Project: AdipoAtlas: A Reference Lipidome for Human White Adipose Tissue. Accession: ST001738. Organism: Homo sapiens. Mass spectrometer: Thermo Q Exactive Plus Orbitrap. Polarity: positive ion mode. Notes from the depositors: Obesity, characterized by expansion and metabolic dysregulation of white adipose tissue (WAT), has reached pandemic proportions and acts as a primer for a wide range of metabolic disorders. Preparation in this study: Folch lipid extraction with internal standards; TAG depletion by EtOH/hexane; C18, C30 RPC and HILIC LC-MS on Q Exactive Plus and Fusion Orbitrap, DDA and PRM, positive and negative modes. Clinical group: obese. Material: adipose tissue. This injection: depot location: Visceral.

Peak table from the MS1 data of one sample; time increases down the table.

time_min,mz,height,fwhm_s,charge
1.09,411.223,5.7e5,11,-
1.09,450.343,5.0e5,10,-
1.09,752.515,4.3e5,5,1
1.09,878.600,4.2e5,6,-
1.09,544.297,4.1e5,13,-
1.09,509.356,3.7e5,10,2
1.09,670.474,2.7e5,10,-
1.09,150.027,2.4e5,4,-
1.09,510.319,1.9e5,4,-
1.09,409.331,1.9e5,5,-
1.09,412.254,1.8e5,3,-
1.09,313.274,1.7e5,5,-
1.10,790.552,2.3e6,8,1
1.10,746.562,7.9e5,8,1
1.10,718.531,6.4e5,8,1
1.10,269.160,4.8e5,13,-
1.10,902.605,4.5e5,9,-
1.10,521.355,4.3e5,8,-
1.10,496.850,3.5e5,12,-
1.10,317.211,3.5e5,10,-
1.10,418.309,3.4e5,6,-
1.10,789.555,2.5e5,11,-
1.10,483.336,2.5e5,8,-
1.10,381.143,2.2e5,9,-
1.10,170.118,1.8e5,17,-
1.10,218.093,1.8e5,14,-
1.11,245.079,4.0e5,6,-
1.11,161.065,3.5e5,8,-
1.11,692.487,3.2e5,13,-
1.11,286.186,3.1e5,11,-
1.12,321.131,8.7e5,9,-
1.12,461.322,3.3e5,12,-
1.12,244.227,2.1e5,9,-
1.13,496.348,5.4e5,12,-
1.13,864.631,5.0e5,11,-
1.13,214.095,3.1e5,5,-
1.13,249.097,2.0e5,5,-
1.14,255.064,4.1e5,6,-
1.14,423.026,2.6e5,6,-
1.14,235.129,2.1e5,8,-
1.14,202.185,2.1e5,4,-
1.14,358.201,1.6e6,5,1
1.14,429.253,8.2e5,19,-
1.14,704.516,6.0e5,7,1
1.14,230.129,4.9e5,11,-
1.14,433.205,4.5e5,18,-
1.14,216.069,4.4e5,7,-
1.14,286.201,3.6e5,10,-
1.14,422.775,3.5e5,6,2
1.14,300.194,3.1e5,8,-
1.14,563.364,2.8e5,6,3
1.14,297.154,2.2e5,14,-
1.14,884.607,2.2e5,3,-
1.14,844.615,2.1e5,6,-
1.14,392.137,2.0e5,7,-
1.14,670.975,1.9e5,8,-
1.15,163.098,1.7e6,6,-
1.15,482.333,1.4e6,12,2
1.15,404.293,8.3e5,6,2
1.15,678.471,4.0e5,12,-
1.15,467.345,3.2e5,5,-
1.15,338.622,3.0e5,5,-
1.15,300.211,2.7e5,7,-
1.15,439.351,2.6e5,10,-
1.15,692.988,2.5e5,10,-
1.15,518.317,2.3e5,8,-
1.15,341.181,2.2e5,20,-
1.16,338.421,4.0e5,5,-
1.16,470.795,2.2e5,8,-
1.16,233.165,1.8e5,3,-
1.17,397.303,1.3e6,11,2
1.17,788.552,5.8e5,11,-
1.17,351.980,5.3e5,6,-
1.17,531.369,3.2e5,10,-
1.17,714.500,3.1e5,24,2
1.17,810.557,2.6e5,8,-
1.17,469.821,2.5e5,5,-
1.17,632.349,1.9e5,16,-
1.17,160.970,1.7e5,9,-
1.18,454.338,5.1e5,9,2
1.18,215.089,3.8e5,15,-
1.18,352.231,3.6e5,5,-
1.18,790.589,3.5e5,10,-
1.18,678.973,3.3e5,18,-
1.18,565.381,3.0e5,14,-
1.18,518.863,2.7e5,16,-
1.18,243.159,2.6e5,9,-
1.18,204.124,2.3e5,10,-
1.18,281.986,2.1e5,4,-
1.19,504.302,1.4e6,7,1
1.19,440.322,1.2e6,9,2
1.19,568.457,1.2e6,6,1
1.19,328.212,7.6e5,4,1
1.19,269.211,7.2e5,8,-
1.19,313.237,7.1e5,5,1
1.19,776.573,6.7e5,11,1
1.19,299.258,6.2e5,5,-
1.19,828.544,5.4e5,10,1
1.19,468.971,5.4e5,5,3
1.19,334.295,4.9e5,4,-
